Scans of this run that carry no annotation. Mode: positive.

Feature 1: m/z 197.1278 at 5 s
197.1302:100 155.0776:41 155.9774:35 113.0367:32 141.0857:12 138.9676:12 57.0707:8 80.9539:7 68.0534:6 152.9288:6

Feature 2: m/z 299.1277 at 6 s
187.0015:100 130.9374:88 299.1303:59 243.0647:36 280.9204:15 153.0133:13 96.9528:12 254.9040:10 238.9312:7 194.9228:6

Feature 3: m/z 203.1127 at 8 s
82.9995:100 101.0093:99 125.0062:50 120.9408:29 101.9503:29 143.0537:27 102.0952:23 117.0669:15 101.9883:14 143.0706:11

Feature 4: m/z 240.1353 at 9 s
240.1336:100 127.0878:51 85.0403:23 198.0914:7 177.0580:6 149.0190:5 84.0826:4 156.0717:4 105.0775:4 223.1198:3

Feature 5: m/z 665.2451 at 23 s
136.9410:100 222.9966:85 665.2415:77 318.9256:75 567.1432:73 469.2014:66 234.9144:64 207.0134:63 138.9390:60 220.9422:59

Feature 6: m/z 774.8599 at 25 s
774.8607:100 316.9208:65 496.9007:61 594.8759:53 578.9009:46 480.9333:27 676.8815:26 218.9443:24 398.9218:22 332.8922:20

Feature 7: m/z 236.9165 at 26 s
138.9391:100 136.9402:43 236.9157:31 159.0295:3 98.9740:2

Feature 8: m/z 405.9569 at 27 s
405.9606:100 346.0168:70 389.1848:22 302.0258:7 284.0302:7 258.0396:5 361.9601:5 240.0332:4 226.0441:3 284.0110:3

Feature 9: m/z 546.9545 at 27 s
529.2119:100 546.9500:74 464.9549:43 511.2213:42 283.0571:39 465.0339:35 284.9726:33 202.9701:33 382.9550:30 449.0049:30

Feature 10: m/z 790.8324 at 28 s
414.2171:100 112.8975:34 415.2217:24 415.2317:14 527.1013:5 114.9002:5

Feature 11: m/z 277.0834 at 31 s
277.0823:100 157.0154:28 98.9757:28 235.1712:14 156.9378:11 112.8944:9 217.0748:7 217.0389:5 157.0494:5 235.1279:3

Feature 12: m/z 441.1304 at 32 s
441.1316:100 283.0387:7 165.0945:4 346.1140:4 368.1718:3 396.9337:2

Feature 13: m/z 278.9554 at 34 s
98.9769:100 201.0451:51 159.0313:36 158.9959:30 149.0217:29 278.9549:18 219.0559:18 219.0884:9 219.0209:8 183.0332:8

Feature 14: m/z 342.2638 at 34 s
342.2664:100 85.0297:13 325.2046:13 325.2266:8 240.9958:7 307.1563:6 129.0753:4 307.2279:4 86.0948:3 289.2196:3

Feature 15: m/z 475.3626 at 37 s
475.3661:100 376.2594:66 416.2082:6 100.1116:4 292.2053:4 302.1850:3 88.1124:3 293.1912:3 415.2962:2 473.8532:2

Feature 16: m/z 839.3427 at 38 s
453.1689:100 839.3500:23 425.1396:17 464.3669:13 463.3564:9

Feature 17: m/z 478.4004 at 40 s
102.1281:100 461.1858:55 103.1321:27 461.3261:22 443.3065:18 259.1477:17 443.2751:13 443.2501:11 355.2938:7 405.1408:6

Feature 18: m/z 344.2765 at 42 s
327.0792:100 327.0077:41 98.9837:24 174.9940:18 251.0001:17 309.2383:7 285.2071:6 215.0285:6 85.0304:6 152.0656:5

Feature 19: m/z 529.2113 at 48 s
529.2090:100 473.1431:11 469.1854:9 409.1707:5 511.1971:4 467.2061:4 405.9534:3 469.2734:2 501.2148:2 305.1833:2

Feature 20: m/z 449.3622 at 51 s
393.0875:100 449.3615:53 337.0241:37 431.3523:28 403.3513:10 413.3385:9 389.3446:8 260.9943:7 413.3102:5 163.0128:3

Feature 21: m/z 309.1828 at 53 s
291.2274:100 267.1453:66 127.0832:59 273.1238:39 198.0908:28 184.1001:27 277.1772:25 258.1072:24 140.0697:24 249.0052:24

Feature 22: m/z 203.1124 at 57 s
82.9980:100 101.0087:77 143.0567:58 161.0955:18 102.0932:18 60.0534:17 161.9667:14 143.0722:13 111.0052:11 143.0302:6

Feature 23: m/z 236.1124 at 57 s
159.0651:100 236.1104:53 219.1297:32 74.9353:6 201.1123:6 194.1297:6 158.0148:5 135.0769:5 113.0573:4 180.1316:4

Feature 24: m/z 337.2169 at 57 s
337.2151:100 216.9494:22 254.1440:12 84.0803:4 231.1282:4 98.9724:3 302.2168:3 295.1866:3 253.1639:3 236.1864:2

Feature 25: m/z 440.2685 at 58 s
311.1182:100 180.9778:88 198.9962:55 423.2526:49 423.2435:44 339.2194:40 113.1316:37 382.2531:34 423.3586:27 203.1229:25

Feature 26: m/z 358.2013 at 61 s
341.0930:100 256.9656:42 358.2003:21 313.1460:5 229.0359:4 165.0663:4 152.0643:4 297.9845:3 149.0212:3 305.2153:3

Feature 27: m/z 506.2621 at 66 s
506.2647:100 383.9712:26 447.1936:9 471.3523:8 104.1063:8 339.9741:7 401.9831:6 384.0028:6 445.9796:5 489.3584:4

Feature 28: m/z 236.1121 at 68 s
159.0633:100 236.1084:58 219.0830:14 180.1115:9 98.9791:8 180.1334:7 219.1166:6 158.0107:6 113.0567:5 159.0918:3

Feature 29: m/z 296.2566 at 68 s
149.0234:100 279.1628:34 296.2540:23 205.0851:18 166.0060:9 254.1490:5 184.0200:5 121.0309:5 240.0825:5 237.1160:4

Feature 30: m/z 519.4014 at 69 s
519.4061:100 184.0741:67 501.4121:28 483.3904:26 104.1101:25 323.2674:21 439.3830:20 501.3470:16 105.1143:15 185.0785:14

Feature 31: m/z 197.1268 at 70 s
197.1264:100 179.1029:41 113.0313:37 155.0842:30 152.0723:29 114.9472:24 113.9566:20 141.0931:16 155.0978:15 155.9763:13

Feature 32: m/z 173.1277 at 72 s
173.1285:100 131.0793:68 89.0359:28 95.0523:19 155.0756:16 127.1157:10 113.9537:9 71.9436:7 131.1017:5

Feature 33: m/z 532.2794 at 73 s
532.2800:100 473.2083:10 515.3701:5 104.1088:5 435.3753:4 473.1858:3 489.2721:2 530.5848:1 431.2485:1 452.3838:1

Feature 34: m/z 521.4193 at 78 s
184.0730:100 503.3333:53 185.0762:30 104.1074:19 124.9996:6 519.6840:5 105.1097:5 86.0974:4 338.2773:4 444.2557:3

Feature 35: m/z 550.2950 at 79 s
550.2985:100 533.2448:97 533.2720:54 491.2782:47 119.0841:35 477.2077:33 161.0186:19 104.1058:15 399.1541:15 221.0896:10

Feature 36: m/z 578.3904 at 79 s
520.3416:100 578.3893:14 184.0721:13 502.3294:9 104.1067:3 451.1623:3 337.2628:1 561.2921:1 395.1094:1

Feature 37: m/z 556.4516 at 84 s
521.4205:100 539.4294:38 503.4086:32 556.4561:14 391.3563:9 485.3979:6 467.3861:6 379.2829:6 405.3714:5 343.2656:4

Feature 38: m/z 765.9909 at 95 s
518.3220:100 459.2446:30 765.9846:23 519.3231:9 104.1067:3 534.2958:3 706.2310:1 519.3528:1 544.3323:1

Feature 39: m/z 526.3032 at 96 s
526.3033:100 483.2459:20 509.4123:12 466.1555:12 518.3195:11 459.2441:10 104.1086:8 485.2860:7 478.2509:7 518.3401:6

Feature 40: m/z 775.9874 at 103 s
775.9893:100 528.3245:7 522.3517:5 485.2715:4 544.3485:3 515.3197:2 617.1733:2 104.1010:2 560.3289:2 510.3478:2

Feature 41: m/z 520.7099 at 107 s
184.0734:100 503.4046:45 502.3355:41 461.2638:38 466.3784:27 104.1081:25 467.3876:19 502.4177:11 485.3942:11 461.2387:11

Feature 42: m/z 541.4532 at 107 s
504.3472:100 523.4382:82 505.4283:62 104.1082:51 506.4236:42 457.2035:40 524.4404:34 541.4501:34 511.7884:28 339.2924:26

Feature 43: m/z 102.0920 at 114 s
60.0476:100 102.0936:64 60.0843:10 58.0679:2 74.0991:1

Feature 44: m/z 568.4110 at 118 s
510.3543:100 568.4089:12 184.0730:10 492.3474:6 104.1075:2

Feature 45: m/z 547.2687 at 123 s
547.2717:100 487.3086:25 59.0633:15 529.4260:10 443.3172:7 433.3262:4 511.4114:3 397.3130:3 433.3446:3 493.4103:3

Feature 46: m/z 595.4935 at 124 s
577.4847:100 595.4908:99 559.4730:47 184.0741:47 560.4746:25 535.1870:22 185.0768:15 535.3091:13 391.3580:10 435.3568:8

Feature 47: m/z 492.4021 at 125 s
475.3815:100 251.2010:71 363.1689:60 475.2929:53 419.2351:50 457.3676:32 307.1081:30 439.3753:23 251.0432:11 363.2551:8

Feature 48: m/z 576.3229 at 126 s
576.3220:100 88.1132:30 412.1750:2 558.4695:2 535.1830:2 559.4749:2 516.3603:1 456.1761:1 516.3302:1 411.1747:1

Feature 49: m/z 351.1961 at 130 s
310.1684:100 309.1888:19 197.1187:17 245.1596:17 84.0830:15 310.1911:14 308.1535:14 196.0676:11 182.0826:11 298.9164:9

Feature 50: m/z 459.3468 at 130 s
279.2170:100 459.3498:73 339.2398:41 399.3308:33 339.2720:29 399.2966:26 297.2278:6 321.2322:5 357.2917:5 441.3653:4

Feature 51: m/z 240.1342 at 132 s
240.1355:100 127.0877:67 85.0410:41 198.0883:16 198.1278:6 84.0806:5 149.0269:5 223.1285:3 181.1030:2 163.0569:2

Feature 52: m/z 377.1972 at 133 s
377.1984:100 295.1942:89 256.9619:30 321.0276:5 336.2236:4 133.0831:4 98.9756:4

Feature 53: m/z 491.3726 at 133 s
491.3783:100 239.1633:37 431.2592:31 403.3580:14 379.0950:14 311.1654:9 447.3752:7 377.3012:3

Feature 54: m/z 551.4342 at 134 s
295.1935:100 551.4347:83 533.4547:10 491.2722:3 491.2253:2 498.4545:2 491.3113:2 491.3645:2 487.4427:2 294.8003:1

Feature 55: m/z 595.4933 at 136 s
577.4844:100 595.4891:79 559.4732:57 391.3585:22 435.3506:22 560.4778:19 535.1895:15 405.3732:11 403.3581:9 541.4681:7

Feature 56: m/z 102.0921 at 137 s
60.0477:100 102.0931:57 60.0834:11 58.0690:3 74.0983:1

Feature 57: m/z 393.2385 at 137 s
393.2398:100 376.2460:28 333.2140:12 149.0227:10 310.2216:10 311.1691:8 352.2002:8 151.0261:7 84.0809:6 150.0284:5

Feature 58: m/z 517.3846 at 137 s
517.3834:100 237.1452:19 321.2502:9 295.2337:4 235.1281:3 303.2310:3 457.2069:2 239.1665:2 321.2368:1 301.2296:1

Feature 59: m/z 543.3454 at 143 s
543.3450:100 506.3674:15 104.1081:7 341.2992:5 513.8026:5 459.2191:4 525.4598:3 162.9463:3 506.2920:3 503.2577:2

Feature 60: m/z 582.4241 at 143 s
524.3702:100 582.4294:14 184.0735:11 506.3597:7 441.7632:3 104.1080:3 300.2983:1 565.4236:1

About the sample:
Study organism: Homo sapiens
Study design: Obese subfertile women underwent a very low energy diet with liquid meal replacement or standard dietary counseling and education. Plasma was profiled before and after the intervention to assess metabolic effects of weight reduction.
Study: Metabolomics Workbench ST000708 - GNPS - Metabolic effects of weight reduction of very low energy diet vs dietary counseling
